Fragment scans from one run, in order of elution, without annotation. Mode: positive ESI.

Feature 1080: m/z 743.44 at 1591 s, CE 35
255.18 0.228 | 272.14 0.125 | 320.21 0.174 | 337.16 0.129 |
436.17 0.186 | 454.24 0.124 | 699.55 0.485 | 724.63 0.152 |
725.57 1.000 | 726.53 0.149

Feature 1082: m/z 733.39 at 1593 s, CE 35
244.17 0.485 | 245.13 0.244 | 262.10 0.514 | 357.25 0.196 |
359.17 0.216 | 377.19 1.000 | 462.16 0.152 | 490.19 0.282 |
715.60 0.145 | 716.45 0.618

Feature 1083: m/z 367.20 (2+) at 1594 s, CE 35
234.15 0.443 | 244.18 0.235 | 262.06 0.411 | 349.48 0.186 |
350.25 0.806 | 357.29 0.097 | 358.60 0.512 | 472.36 1.000 |
619.46 0.118 | 629.45 0.498

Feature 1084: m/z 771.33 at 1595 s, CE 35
475.34 0.067 | 493.37 0.238 | 500.40 0.293 | 528.30 0.446 |
625.40 0.062 | 626.44 0.071 | 643.35 0.615 | 736.45 0.153 |
753.60 0.513 | 754.47 1.000

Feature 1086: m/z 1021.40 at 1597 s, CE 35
358.28 0.030 | 473.39 0.066 | 778.25 0.041 | 930.54 0.039 |
986.52 0.036 | 1003.07 0.071 | 1003.88 0.234 | 1004.55 1.000

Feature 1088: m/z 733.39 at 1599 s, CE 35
244.21 0.513 | 245.24 0.257 | 262.11 0.542 | 357.32 0.174 |
359.19 0.217 | 377.19 1.000 | 462.20 0.157 | 490.21 0.293 |
715.54 0.167 | 716.43 0.640

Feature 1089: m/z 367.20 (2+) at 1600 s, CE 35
234.12 0.428 | 244.13 0.246 | 262.00 0.409 | 349.14 0.175 |
350.16 0.906 | 358.16 0.195 | 358.79 0.426 | 472.34 1.000 |
619.41 0.109 | 629.40 0.535

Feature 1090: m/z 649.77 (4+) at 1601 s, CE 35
473.26 0.127 | 588.43 0.421 | 748.41 0.676 | 749.41 0.171 |
754.82 0.255 | 772.48 0.171 | 778.29 1.000 | 779.01 0.225 |
812.11 0.185 | 861.48 0.185

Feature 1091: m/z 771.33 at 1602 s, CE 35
493.34 0.266 | 500.32 0.312 | 528.19 0.409 | 625.30 0.074 |
643.27 0.618 | 736.49 0.172 | 737.46 0.064 | 752.82 0.063 |
753.72 0.429 | 754.52 1.000

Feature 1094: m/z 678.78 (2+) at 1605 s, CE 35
473.29 0.188 | 546.84 0.442 | 588.36 0.263 | 591.36 0.145 |
661.24 0.161 | 669.89 0.199 | 748.35 1.000 | 861.45 0.702 |
1021.49 0.565 | 1092.53 0.924

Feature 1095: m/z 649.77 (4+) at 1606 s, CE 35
374.84 0.171 | 473.34 0.195 | 588.28 0.526 | 607.84 0.167 |
748.40 0.805 | 749.45 0.208 | 754.84 0.490 | 778.59 1.000 |
812.21 0.237 | 861.51 0.247

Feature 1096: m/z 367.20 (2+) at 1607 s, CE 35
234.11 0.426 | 244.17 0.257 | 262.01 0.378 | 349.27 0.141 |
350.20 0.863 | 357.27 0.096 | 358.62 0.522 | 472.31 1.000 |
619.51 0.112 | 629.43 0.504

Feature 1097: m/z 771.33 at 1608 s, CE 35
493.26 0.233 | 500.25 0.261 | 528.19 0.370 | 625.32 0.055 |
626.34 0.056 | 642.78 0.075 | 643.53 0.446 | 736.44 0.142 |
753.35 0.327 | 754.41 1.000

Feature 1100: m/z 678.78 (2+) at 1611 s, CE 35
473.33 0.203 | 546.76 0.386 | 588.38 0.284 | 591.31 0.191 |
669.92 0.233 | 748.39 1.000 | 861.55 0.763 | 999.43 0.138 |
1021.59 0.598 | 1092.57 0.880

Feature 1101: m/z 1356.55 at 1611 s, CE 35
473.24 0.195 | 981.42 0.151 | 999.59 0.216 | 1092.60 0.245 |
1095.51 0.148 | 1113.47 0.271 | 1265.63 0.298 | 1321.64 0.147 |
1338.67 1.000 | 1339.69 0.396

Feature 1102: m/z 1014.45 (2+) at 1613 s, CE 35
537.44 0.042 | 766.07 0.047 | 943.50 0.044 | 961.10 0.152 |
974.04 0.232 | 982.55 0.131 | 984.09 0.119 | 993.13 1.000 |
997.05 0.065 | 1530.93 0.110

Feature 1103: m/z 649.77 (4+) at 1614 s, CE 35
536.35 1.000 | 588.42 0.238 | 605.44 0.418 | 618.91 0.327 |
627.92 0.246 | 631.41 0.955 | 632.34 0.663 | 748.30 0.356 |
772.36 0.327 | 778.36 0.691

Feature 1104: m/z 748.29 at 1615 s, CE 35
244.10 0.257 | 358.32 0.256 | 391.20 0.467 | 402.99 0.816 |
473.34 1.000 | 474.15 0.260 | 502.12 0.940 | 505.21 0.444 |
730.55 0.623 | 731.46 0.932

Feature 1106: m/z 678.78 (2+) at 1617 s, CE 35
358.26 0.155 | 473.30 0.204 | 546.85 0.454 | 588.39 0.271 |
591.29 0.168 | 669.83 0.226 | 748.43 1.000 | 861.50 0.723 |
1021.56 0.552 | 1092.55 0.876

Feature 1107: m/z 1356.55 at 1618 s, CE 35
473.36 0.231 | 999.45 0.241 | 1092.61 0.339 | 1095.45 0.213 |
1096.48 0.204 | 1113.45 0.329 | 1265.75 0.318 | 1338.16 0.284 |
1338.77 1.000 | 1339.69 0.447

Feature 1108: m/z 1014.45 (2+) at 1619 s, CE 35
961.29 0.231 | 974.02 0.243 | 974.68 0.182 | 982.83 0.233 |
984.10 0.121 | 984.71 0.082 | 993.02 1.000 | 993.64 0.806 |
997.41 0.078 | 1530.89 0.126

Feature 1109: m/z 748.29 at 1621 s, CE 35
244.12 0.224 | 358.30 0.252 | 391.17 0.424 | 403.07 0.920 |
473.30 0.864 | 474.16 0.349 | 502.06 1.000 | 505.19 0.354 |
730.41 0.425 | 731.39 0.822

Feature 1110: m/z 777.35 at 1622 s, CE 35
401.24 0.697 | 481.41 0.085 | 499.40 0.114 | 534.32 0.177 |
649.38 0.147 | 742.48 0.164 | 757.46 0.819 | 758.68 0.306 |
759.66 0.824 | 760.60 1.000

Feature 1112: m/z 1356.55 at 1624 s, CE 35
473.25 0.167 | 748.45 0.177 | 999.34 0.185 | 1021.55 0.139 |
1092.58 0.241 | 1096.44 0.142 | 1113.38 0.266 | 1265.71 0.269 |
1338.65 1.000 | 1339.67 0.329

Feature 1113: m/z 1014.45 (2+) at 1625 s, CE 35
815.43 0.037 | 961.36 0.132 | 974.35 0.217 | 982.81 0.136 |
984.10 0.057 | 984.73 0.051 | 993.34 1.000 | 997.32 0.061 |
1530.87 0.076 | 1531.92 0.036

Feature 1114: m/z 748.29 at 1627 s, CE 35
244.17 0.204 | 391.23 0.361 | 403.16 0.839 | 473.35 0.829 |
474.21 0.294 | 502.15 1.000 | 503.22 0.179 | 505.28 0.338 |
730.50 0.522 | 731.40 0.922

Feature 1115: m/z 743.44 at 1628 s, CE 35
255.15 0.197 | 272.25 0.132 | 320.21 0.167 | 337.11 0.120 |
436.23 0.173 | 454.26 0.120 | 699.53 0.488 | 724.80 0.142 |
725.59 1.000 | 726.56 0.154

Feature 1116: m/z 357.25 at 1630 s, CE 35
129.11 0.137 | 130.07 0.254 | 147.12 0.550 | 183.09 0.067 |
211.06 0.260 | 226.15 0.325 | 244.16 0.760 | 268.09 0.052 |
269.13 0.220 | 339.25 1.000

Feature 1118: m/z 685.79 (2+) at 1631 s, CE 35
553.79 0.512 | 588.50 0.321 | 667.74 0.223 | 677.02 0.465 |
748.56 0.398 | 762.50 0.891 | 861.55 0.382 | 875.49 0.574 |
1035.49 0.799 | 1106.55 1.000

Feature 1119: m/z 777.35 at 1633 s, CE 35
401.32 0.538 | 499.41 0.148 | 515.36 0.098 | 534.32 0.159 |
649.41 0.165 | 742.47 0.111 | 757.44 0.671 | 758.64 0.221 |
759.50 0.563 | 760.45 1.000

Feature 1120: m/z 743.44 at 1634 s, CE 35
255.19 0.226 | 272.21 0.137 | 320.30 0.136 | 337.31 0.111 |
436.27 0.141 | 454.31 0.092 | 699.48 0.488 | 713.48 0.093 |
725.51 1.000 | 726.54 0.133

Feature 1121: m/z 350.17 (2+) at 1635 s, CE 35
129.02 0.117 | 147.05 0.076 | 226.12 0.077 | 244.13 0.205 |
341.14 0.256 | 343.09 1.000 | 344.18 0.052 | 357.26 0.170 |
428.09 0.087 | 456.10 0.312

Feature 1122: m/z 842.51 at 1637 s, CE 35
436.23 0.301 | 454.31 0.117 | 513.35 0.147 | 535.37 0.194 |
553.36 0.150 | 798.72 0.491 | 806.45 0.126 | 823.53 0.233 |
824.68 1.000 | 825.69 0.146

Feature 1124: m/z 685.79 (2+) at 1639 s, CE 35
473.37 0.490 | 553.79 0.562 | 588.42 0.409 | 676.69 0.550 |
748.46 0.426 | 762.41 1.000 | 861.51 0.484 | 875.45 0.683 |
1035.50 0.833 | 1106.60 0.928

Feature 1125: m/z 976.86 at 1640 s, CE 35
358.22 0.145 | 473.40 0.229 | 513.38 0.212 | 733.27 0.137 |
897.70 1.000 | 933.57 0.143 | 937.37 0.766 | 958.59 0.612 |
959.46 0.975 | 960.56 0.136

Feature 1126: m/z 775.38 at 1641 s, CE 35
401.29 0.202 | 499.28 0.048 | 534.29 0.070 | 649.31 0.061 |
740.47 0.046 | 742.48 0.061 | 757.45 0.237 | 758.53 0.681 |
759.50 1.000 | 760.48 0.471

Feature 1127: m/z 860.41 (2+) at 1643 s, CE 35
670.39 0.354 | 798.48 0.355 | 945.53 0.330 | 1073.66 0.409 |
1202.73 0.563 | 1331.76 0.560 | 1444.77 0.465 | 1448.81 1.000 |
1449.92 0.347 | 1573.81 0.561

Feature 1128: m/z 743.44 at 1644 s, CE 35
255.18 0.192 | 272.20 0.118 | 320.28 0.174 | 337.24 0.084 |
436.15 0.150 | 454.39 0.110 | 699.55 0.407 | 713.54 0.086 |
725.53 1.000 | 726.52 0.134

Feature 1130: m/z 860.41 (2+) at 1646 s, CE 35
272.12 0.281 | 670.45 0.389 | 798.52 0.320 | 1073.60 0.388 |
1202.70 0.500 | 1331.78 0.544 | 1444.78 0.471 | 1448.82 1.000 |
1449.95 0.415 | 1573.89 0.507

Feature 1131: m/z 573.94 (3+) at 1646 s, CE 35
461.88 0.302 | 473.36 0.661 | 537.40 0.489 | 541.35 0.330 |
647.44 0.407 | 722.91 0.312 | 775.50 0.491 | 787.53 1.000 |
798.46 0.345 | 922.54 0.397

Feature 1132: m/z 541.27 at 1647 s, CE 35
255.21 0.046 | 272.12 0.275 | 469.39 0.175 | 470.36 0.074 |
480.34 0.030 | 497.34 1.000 | 513.35 0.906 | 523.31 0.263 |
524.35 0.123

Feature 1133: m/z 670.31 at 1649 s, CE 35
255.20 0.090 | 272.22 0.416 | 497.39 0.252 | 513.39 0.333 |
541.39 1.000 | 555.37 0.150 | 626.47 0.155 | 642.44 0.418 |
652.38 0.274 | 653.41 0.516

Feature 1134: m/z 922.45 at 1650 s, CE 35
387.21 0.381 | 389.29 0.460 | 500.36 0.483 | 518.32 0.549 |
629.43 0.652 | 647.37 1.000 | 758.50 0.427 | 776.46 0.430 |
887.54 0.658 | 904.47 0.835

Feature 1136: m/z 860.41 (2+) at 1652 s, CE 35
272.15 0.292 | 670.43 0.358 | 945.57 0.293 | 1073.63 0.412 |
1202.71 0.493 | 1331.74 0.615 | 1444.79 0.522 | 1448.82 1.000 |
1449.97 0.403 | 1573.89 0.591

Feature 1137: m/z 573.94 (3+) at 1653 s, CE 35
473.36 0.662 | 537.36 0.469 | 541.37 0.298 | 601.96 0.300 |
647.45 0.413 | 722.98 0.333 | 775.46 0.471 | 787.51 1.000 |
798.42 0.387 | 922.57 0.382

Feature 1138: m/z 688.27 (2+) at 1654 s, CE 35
255.05 0.104 | 272.28 0.221 | 541.36 0.105 | 643.49 0.107 |
644.48 0.197 | 652.28 0.072 | 653.36 0.115 | 669.59 0.250 |
670.43 1.000 | 671.36 0.171

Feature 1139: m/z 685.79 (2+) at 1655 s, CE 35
553.70 0.387 | 572.01 0.335 | 664.52 0.403 | 667.47 1.000 |
668.50 0.870 | 676.48 0.769 | 748.45 0.403 | 875.66 0.406 |
1035.75 0.551 | 1106.59 0.604

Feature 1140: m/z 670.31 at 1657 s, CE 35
272.27 0.288 | 497.40 0.208 | 513.34 0.343 | 541.43 1.000 |
555.46 0.117 | 626.52 0.104 | 642.47 0.361 | 651.74 0.110 |
652.57 0.223 | 653.51 0.438

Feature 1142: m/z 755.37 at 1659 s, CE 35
379.36 0.063 | 399.25 0.329 | 512.25 0.106 | 530.31 0.048 |
609.33 0.050 | 610.35 0.113 | 627.37 1.000 | 720.53 0.032 |
737.71 0.176 | 738.53 0.350

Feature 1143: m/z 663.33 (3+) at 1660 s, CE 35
304.24 0.225 | 547.27 0.366 | 581.02 0.234 | 606.89 0.375 |
625.91 0.330 | 702.93 0.234 | 732.44 0.328 | 752.67 0.302 |
788.05 0.522 | 845.63 1.000

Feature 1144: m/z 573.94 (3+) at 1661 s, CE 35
462.00 0.280 | 473.44 0.665 | 537.37 0.385 | 541.38 0.272 |
647.41 0.325 | 723.13 0.334 | 775.49 0.412 | 787.68 1.000 |
798.50 0.289 | 922.56 0.308

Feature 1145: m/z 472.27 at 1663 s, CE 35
209.15 0.045 | 226.18 0.217 | 244.16 1.000 | 255.21 0.094 |
272.14 0.044 | 357.27 0.272 | 453.50 0.040 | 454.47 0.110 |
455.34 0.155

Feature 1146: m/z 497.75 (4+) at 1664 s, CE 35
278.96 0.295 | 366.73 0.348 | 460.01 0.939 | 469.27 0.340 |
479.30 0.354 | 480.30 0.367 | 524.54 1.000 | 626.06 0.307 |
638.69 0.843 | 703.16 0.668

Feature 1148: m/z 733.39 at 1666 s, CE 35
244.21 0.524 | 245.17 0.237 | 262.13 0.550 | 357.32 0.175 |
359.25 0.205 | 377.15 1.000 | 462.24 0.167 | 490.22 0.291 |
715.59 0.159 | 716.47 0.627

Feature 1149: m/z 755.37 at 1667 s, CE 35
379.32 0.066 | 399.11 0.304 | 512.24 0.115 | 530.40 0.044 |
609.33 0.049 | 610.33 0.106 | 627.37 1.000 | 720.50 0.031 |
737.70 0.170 | 738.53 0.350

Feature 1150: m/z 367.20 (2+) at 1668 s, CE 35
234.11 0.420 | 244.19 0.258 | 262.02 0.399 | 349.32 0.163 |
350.29 0.878 | 357.32 0.087 | 358.60 0.559 | 472.32 1.000 |
619.40 0.111 | 629.38 0.512

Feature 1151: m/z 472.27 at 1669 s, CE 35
209.10 0.051 | 226.18 0.236 | 244.13 1.000 | 255.24 0.084 |
272.26 0.043 | 357.26 0.272 | 427.29 0.036 | 453.37 0.048 |
454.33 0.105 | 455.32 0.171

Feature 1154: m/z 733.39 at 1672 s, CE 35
244.16 0.495 | 245.18 0.296 | 262.12 0.518 | 357.33 0.187 |
359.27 0.228 | 377.21 1.000 | 462.21 0.180 | 490.23 0.314 |
715.68 0.164 | 716.51 0.596

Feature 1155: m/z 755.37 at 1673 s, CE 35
379.31 0.055 | 399.15 0.313 | 512.20 0.109 | 530.43 0.044 |
609.57 0.065 | 610.45 0.088 | 627.41 1.000 | 720.47 0.034 |
737.51 0.126 | 738.46 0.397

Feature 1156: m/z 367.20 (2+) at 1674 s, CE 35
234.12 0.445 | 244.20 0.232 | 262.11 0.394 | 349.40 0.176 |
350.31 0.820 | 357.30 0.103 | 358.63 0.563 | 472.28 1.000 |
619.42 0.107 | 629.36 0.514

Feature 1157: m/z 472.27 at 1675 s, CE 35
147.15 0.030 | 209.10 0.040 | 226.18 0.222 | 244.15 1.000 |
255.18 0.076 | 272.22 0.042 | 357.31 0.272 | 454.31 0.099 |
455.35 0.167

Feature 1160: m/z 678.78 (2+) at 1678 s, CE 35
473.38 0.192 | 546.79 0.444 | 588.29 0.269 | 591.26 0.163 |
669.77 0.339 | 748.39 1.000 | 861.53 0.774 | 999.48 0.156 |
1021.51 0.631 | 1092.55 0.951

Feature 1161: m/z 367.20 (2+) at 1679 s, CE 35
234.14 0.462 | 244.13 0.247 | 262.06 0.381 | 349.31 0.159 |
350.25 0.874 | 357.37 0.096 | 358.62 0.557 | 472.35 1.000 |
619.44 0.115 | 629.39 0.517

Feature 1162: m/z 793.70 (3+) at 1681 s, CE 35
515.25 0.230 | 775.68 0.182 | 776.50 1.000 | 777.46 0.405 |
825.22 0.262 | 966.76 0.308 | 1017.40 0.195 | 1059.37 0.193 |
1066.89 0.829 | 1095.42 0.240

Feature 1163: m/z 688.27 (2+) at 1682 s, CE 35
272.21 0.221 | 477.13 0.234 | 479.11 0.158 | 541.36 0.124 |
581.32 0.209 | 644.54 0.159 | 669.58 0.340 | 670.55 1.000 |
671.59 0.299 | 678.73 0.241

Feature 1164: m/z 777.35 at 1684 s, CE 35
401.26 0.531 | 499.40 0.108 | 534.25 0.193 | 649.46 0.131 |
741.39 0.061 | 742.40 0.149 | 757.46 0.131 | 758.51 0.521 |
759.47 1.000 | 760.48 0.881

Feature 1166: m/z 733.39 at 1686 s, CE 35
244.23 0.498 | 245.27 0.250 | 262.10 0.510 | 357.31 0.177 |
359.31 0.213 | 377.19 1.000 | 462.34 0.154 | 490.29 0.288 |
715.72 0.185 | 716.49 0.607

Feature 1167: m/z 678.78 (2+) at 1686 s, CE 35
473.23 0.232 | 546.76 0.388 | 588.34 0.291 | 591.24 0.183 |
661.18 0.236 | 669.98 0.245 | 748.38 1.000 | 861.48 0.722 |
1021.56 0.555 | 1092.55 0.841

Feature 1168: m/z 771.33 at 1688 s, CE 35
493.24 0.221 | 500.26 0.258 | 528.27 0.335 | 625.38 0.058 |
626.34 0.056 | 642.79 0.096 | 643.42 0.407 | 736.45 0.143 |
753.35 0.327 | 754.44 1.000

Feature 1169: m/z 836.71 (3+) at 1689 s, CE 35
825.23 0.384 | 966.83 0.481 | 1017.09 0.117 | 1057.87 0.126 |
1066.94 1.000 | 1095.40 0.215 | 1123.70 0.252 | 1124.36 0.160 |
1181.14 0.133 | 1181.75 0.140

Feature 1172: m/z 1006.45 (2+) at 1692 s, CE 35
521.37 0.058 | 758.29 0.041 | 799.51 0.044 | 876.80 0.042 |
927.62 0.034 | 976.35 0.109 | 985.37 1.000 | 989.00 0.033 |
1514.82 0.100 | 1515.85 0.065

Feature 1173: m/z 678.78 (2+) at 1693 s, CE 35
591.51 0.239 | 621.03 0.341 | 660.73 0.270 | 664.60 0.317 |
670.08 0.227 | 748.39 1.000 | 861.59 0.841 | 1021.54 0.493 |
1092.44 0.951 | 1113.35 0.288

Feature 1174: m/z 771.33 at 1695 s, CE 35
493.38 0.227 | 500.24 0.326 | 528.16 0.419 | 642.80 0.130 |
643.53 0.479 | 687.53 0.076 | 736.44 0.166 | 737.44 0.077 |
753.61 0.487 | 754.54 1.000

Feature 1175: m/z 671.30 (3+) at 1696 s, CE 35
584.78 0.145 | 590.55 1.000 | 622.88 0.111 | 628.56 0.427 |
651.36 0.461 | 657.28 0.238 | 659.84 0.263 | 757.93 0.136 |
876.49 0.090 | 885.27 0.651

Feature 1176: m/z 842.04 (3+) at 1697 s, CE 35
798.66 0.381 | 807.44 0.585 | 823.64 0.291 | 824.57 0.939 |
825.45 0.461 | 995.63 0.335 | 1046.40 0.308 | 1095.87 1.000 |
1124.39 0.291 | 1131.97 0.365

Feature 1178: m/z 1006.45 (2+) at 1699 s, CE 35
521.39 0.063 | 799.48 0.048 | 876.75 0.053 | 885.33 0.033 |
927.61 0.037 | 976.40 0.113 | 985.33 1.000 | 1314.67 0.034 |
1514.85 0.113 | 1515.86 0.060

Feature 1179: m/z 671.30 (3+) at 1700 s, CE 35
584.70 0.137 | 590.55 1.000 | 622.85 0.126 | 628.56 0.391 |
651.37 0.452 | 657.08 0.165 | 657.69 0.146 | 659.80 0.279 |
758.13 0.174 | 885.30 0.648

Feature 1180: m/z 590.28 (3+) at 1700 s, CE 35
390.33 0.079 | 520.04 0.186 | 521.41 0.184 | 528.97 0.206 |
570.34 0.107 | 576.24 0.497 | 578.86 0.168 | 636.42 0.197 |
758.23 1.000 | 799.44 0.296

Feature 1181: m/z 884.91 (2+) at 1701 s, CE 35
521.33 0.112 | 758.07 0.125 | 799.52 0.091 | 854.50 0.157 |
863.54 1.000 | 864.15 0.126 | 867.63 0.161 | 927.51 0.061 |
1231.65 0.052 | 1514.86 0.192

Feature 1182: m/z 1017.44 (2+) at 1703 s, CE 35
477.34 0.064 | 521.38 0.122 | 978.34 0.056 | 987.08 0.154 |
995.58 0.050 | 996.19 1.000 | 1000.27 0.125 | 1470.71 0.052 |
1496.79 0.143 | 1514.84 0.063

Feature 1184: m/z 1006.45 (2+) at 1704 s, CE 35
521.41 0.057 | 758.26 0.045 | 799.51 0.044 | 876.76 0.053 |
885.27 0.034 | 976.43 0.130 | 985.35 1.000 | 989.00 0.038 |
1514.80 0.113 | 1515.84 0.061

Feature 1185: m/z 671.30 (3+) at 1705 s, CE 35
584.71 0.128 | 590.54 1.000 | 628.52 0.381 | 651.37 0.434 |
656.99 0.129 | 657.63 0.132 | 659.62 0.210 | 758.14 0.183 |
885.01 0.366 | 885.64 0.230

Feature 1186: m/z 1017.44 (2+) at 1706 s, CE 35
477.33 0.075 | 521.52 0.128 | 978.22 0.046 | 987.25 0.158 |
990.97 0.035 | 996.22 1.000 | 999.98 0.154 | 1470.80 0.046 |
1496.82 0.112 | 1514.74 0.060

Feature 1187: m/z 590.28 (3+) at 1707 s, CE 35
519.99 0.216 | 521.33 0.221 | 528.93 0.197 | 570.27 0.120 |
576.19 0.536 | 578.88 0.197 | 625.13 0.080 | 636.35 0.224 |
758.21 1.000 | 799.50 0.322

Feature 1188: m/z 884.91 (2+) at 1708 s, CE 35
521.39 0.103 | 758.16 0.094 | 799.47 0.081 | 854.52 0.134 |
863.63 1.000 | 867.59 0.140 | 927.54 0.060 | 1056.62 0.041 |
1231.69 0.046 | 1514.82 0.173

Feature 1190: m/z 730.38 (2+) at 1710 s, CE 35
584.44 0.539 | 632.45 0.434 | 645.56 0.778 | 713.38 0.353 |
828.49 0.346 | 876.58 1.000 | 975.60 0.660 | 1046.60 0.646 |
1161.70 0.729 | 1256.77 0.312

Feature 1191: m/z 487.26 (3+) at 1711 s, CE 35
278.80 0.522 | 390.30 0.504 | 414.73 0.419 | 457.48 0.324 |
471.26 0.326 | 519.43 1.000 | 584.39 0.470 | 632.50 0.291 |
674.12 0.392 | 747.53 0.583

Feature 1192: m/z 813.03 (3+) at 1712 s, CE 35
854.28 0.302 | 995.57 0.234 | 996.18 0.149 | 1031.78 0.139 |
1037.40 0.134 | 1046.39 0.269 | 1086.98 0.173 | 1088.38 0.240 |
1095.93 1.000 | 1124.40 0.280

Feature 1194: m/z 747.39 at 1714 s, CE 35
303.33 0.208 | 390.26 0.717 | 403.17 0.381 | 427.20 0.586 |
502.20 0.266 | 519.34 0.260 | 526.23 0.545 | 632.44 1.000 |
729.39 0.700 | 730.51 0.573

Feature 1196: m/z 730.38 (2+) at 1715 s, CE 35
584.35 0.562 | 632.47 0.473 | 645.62 0.848 | 674.11 0.451 |
713.34 0.385 | 876.56 1.000 | 975.59 0.694 | 1046.62 0.748 |
1161.66 0.907 | 1256.73 0.367

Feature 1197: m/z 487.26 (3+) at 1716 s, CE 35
278.73 0.416 | 390.36 0.468 | 414.84 0.519 | 457.39 0.344 |
471.34 0.285 | 519.32 1.000 | 584.47 0.471 | 632.44 0.256 |
674.06 0.414 | 747.44 0.600

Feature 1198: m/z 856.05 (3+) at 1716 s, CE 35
796.71 0.104 | 975.75 0.095 | 995.57 0.269 | 996.19 0.167 |
1046.37 0.209 | 1086.95 0.162 | 1096.00 1.000 | 1124.17 0.108 |
1152.93 0.354 | 1210.72 0.129

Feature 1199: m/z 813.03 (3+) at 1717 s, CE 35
854.26 0.308 | 995.87 0.386 | 1031.58 0.092 | 1037.35 0.129 |
1046.33 0.268 | 1086.92 0.164 | 1088.38 0.253 | 1095.92 1.000 |
1124.48 0.277 | 1152.96 0.087

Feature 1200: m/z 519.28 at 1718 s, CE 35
186.13 0.050 | 204.18 0.066 | 303.28 0.069 | 390.29 0.081 |
483.30 0.110 | 501.36 1.000

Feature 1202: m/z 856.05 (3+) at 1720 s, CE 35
796.73 0.102 | 995.57 0.261 | 996.21 0.151 | 1046.36 0.196 |
1086.98 0.175 | 1095.99 1.000 | 1124.11 0.103 | 1152.90 0.370 |
1210.18 0.128 | 1210.84 0.117

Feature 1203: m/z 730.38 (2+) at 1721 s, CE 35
584.36 0.521 | 632.56 0.373 | 645.42 0.629 | 674.10 0.385 |
747.53 0.316 | 876.56 1.000 | 975.61 0.638 | 1046.62 0.643 |
1161.64 0.784 | 1256.69 0.346

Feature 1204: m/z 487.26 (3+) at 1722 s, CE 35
278.71 0.408 | 390.23 0.503 | 397.28 0.280 | 414.94 0.398 |
471.42 0.371 | 519.34 1.000 | 584.44 0.499 | 632.51 0.290 |
674.08 0.445 | 747.50 0.585

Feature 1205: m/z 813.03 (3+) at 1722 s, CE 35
854.22 0.350 | 995.53 0.254 | 996.17 0.211 | 1031.88 0.152 |
1037.39 0.120 | 1046.37 0.296 | 1086.94 0.185 | 1088.37 0.256 |
1095.95 1.000 | 1124.40 0.303

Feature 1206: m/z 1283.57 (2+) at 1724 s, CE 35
854.07 0.153 | 860.48 0.430 | 1179.99 0.144 | 1201.50 0.170 |
1210.46 1.000 | 1435.92 0.167 | 1532.86 0.325 | 1533.86 0.184 |
1550.92 0.291 | 1706.89 0.187

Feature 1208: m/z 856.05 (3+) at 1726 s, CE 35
796.75 0.101 | 975.69 0.086 | 995.82 0.442 | 1046.38 0.210 |
1086.91 0.168 | 1095.98 1.000 | 1124.42 0.207 | 1152.93 0.379 |
1210.14 0.126 | 1210.75 0.117

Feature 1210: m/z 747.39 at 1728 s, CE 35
303.16 0.237 | 390.30 0.594 | 403.22 0.882 | 427.13 0.599 |
473.95 0.443 | 502.18 1.000 | 526.18 0.450 | 632.37 0.967 |
729.50 0.742 | 730.50 0.646

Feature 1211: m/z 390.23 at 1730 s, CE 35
129.09 0.239 | 147.15 0.092 | 186.11 0.423 | 187.09 0.088 |
204.13 1.000 | 337.23 0.191 | 355.27 0.087 | 372.21 0.164 |
373.23 0.092 | 379.53 0.072

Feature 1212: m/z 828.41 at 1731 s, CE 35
584.45 0.264 | 600.38 0.162 | 640.32 0.228 | 658.44 0.234 |
693.38 0.132 | 713.55 0.209 | 782.48 0.224 | 792.46 0.418 |
809.76 0.312 | 810.56 1.000

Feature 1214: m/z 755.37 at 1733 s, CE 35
379.29 0.056 | 399.21 0.313 | 512.30 0.103 | 530.36 0.042 |
609.42 0.048 | 610.39 0.110 | 627.39 1.000 | 736.74 0.036 |
737.61 0.150 | 738.51 0.347

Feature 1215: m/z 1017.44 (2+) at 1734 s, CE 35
477.31 0.066 | 521.32 0.101 | 978.37 0.052 | 987.38 0.129 |
996.29 1.000 | 999.92 0.145 | 1000.72 0.055 | 1470.81 0.042 |
1496.77 0.094 | 1514.83 0.048

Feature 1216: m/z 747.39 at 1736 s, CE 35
390.31 0.524 | 403.07 1.000 | 427.17 0.430 | 474.24 0.314 |
501.55 0.289 | 502.19 0.831 | 526.21 0.344 | 632.46 0.754 |
729.56 0.527 | 730.55 0.450

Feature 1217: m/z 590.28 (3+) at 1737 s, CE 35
519.98 0.198 | 521.35 0.217 | 529.05 0.176 | 570.31 0.131 |
572.32 0.149 | 576.16 0.615 | 578.90 0.157 | 636.40 0.248 |
758.22 1.000 | 799.43 0.369

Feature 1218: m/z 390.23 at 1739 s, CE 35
129.09 0.268 | 147.09 0.111 | 186.10 0.412 | 187.11 0.096 |
204.12 1.000 | 337.21 0.180 | 355.28 0.085 | 372.19 0.159 |
373.21 0.128 | 379.61 0.090

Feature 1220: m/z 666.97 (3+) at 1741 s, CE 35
520.12 0.201 | 608.92 0.195 | 648.34 0.498 | 649.43 0.571 |
652.22 1.000 | 654.98 0.525 | 657.54 0.626 | 658.14 0.321 |
758.92 0.384 | 863.61 0.264

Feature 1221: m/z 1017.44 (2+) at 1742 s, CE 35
477.33 0.101 | 521.34 0.160 | 987.04 0.173 | 987.71 0.099 |
996.08 1.000 | 996.69 0.564 | 999.95 0.193 | 1000.57 0.106 |
1496.73 0.148 | 1514.83 0.075

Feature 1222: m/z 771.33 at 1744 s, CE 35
475.31 0.062 | 493.30 0.249 | 500.32 0.270 | 528.22 0.404 |
625.31 0.065 | 643.34 0.601 | 736.45 0.180 | 737.48 0.063 |
753.63 0.477 | 754.44 1.000

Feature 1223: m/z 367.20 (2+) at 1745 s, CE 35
234.18 0.451 | 244.15 0.249 | 262.07 0.369 | 349.25 0.222 |
350.27 0.797 | 357.33 0.109 | 358.65 0.558 | 472.37 1.000 |
619.52 0.100 | 629.44 0.454

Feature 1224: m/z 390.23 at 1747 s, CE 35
129.08 0.264 | 147.06 0.107 | 186.13 0.435 | 187.21 0.109 |
204.20 1.000 | 337.20 0.195 | 355.21 0.090 | 372.24 0.211 |
373.26 0.130 | 379.57 0.143

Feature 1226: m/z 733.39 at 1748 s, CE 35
244.13 0.455 | 245.08 0.265 | 262.07 0.513 | 357.25 0.188 |
359.17 0.224 | 377.21 1.000 | 462.24 0.146 | 490.17 0.300 |
715.67 0.178 | 716.50 0.589

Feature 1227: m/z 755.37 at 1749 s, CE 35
379.32 0.052 | 399.20 0.314 | 512.33 0.120 | 530.33 0.040 |
609.39 0.048 | 610.46 0.109 | 627.37 1.000 | 736.89 0.045 |
737.70 0.138 | 738.55 0.378

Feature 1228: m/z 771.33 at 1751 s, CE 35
475.25 0.069 | 493.34 0.247 | 500.23 0.301 | 528.28 0.355 |
625.40 0.068 | 643.30 0.532 | 736.46 0.138 | 752.55 0.069 |
753.50 0.380 | 754.45 1.000

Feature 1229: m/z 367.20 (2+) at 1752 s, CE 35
234.13 0.395 | 244.22 0.241 | 262.10 0.356 | 348.69 0.109 |
349.48 0.215 | 350.33 0.813 | 357.40 0.111 | 358.62 0.549 |
472.39 1.000 | 629.45 0.449

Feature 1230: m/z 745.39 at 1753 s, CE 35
389.17 0.279 | 390.25 0.601 | 403.23 1.000 | 427.30 0.330 |
474.08 0.399 | 502.17 0.914 | 526.27 0.280 | 632.45 0.592 |
729.53 0.437 | 730.46 0.375

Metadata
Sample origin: Homo sapiens
Instrument: Thermo LTQ XL
Preparation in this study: Sweat pooled, frozen, lyophilized; SDS-PAGE in 2 gels (175 ug peptides or 2 ug protein), slices excised, in-gel digested, reversed-phase nanoLC-MS/MS (Easy-Spray PepMap) on LTQ XL.
Run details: fraction: gel slice J; method: gel loaded with 2ug_Protein; treatment: exercise on treadmill; material: sweat
Project: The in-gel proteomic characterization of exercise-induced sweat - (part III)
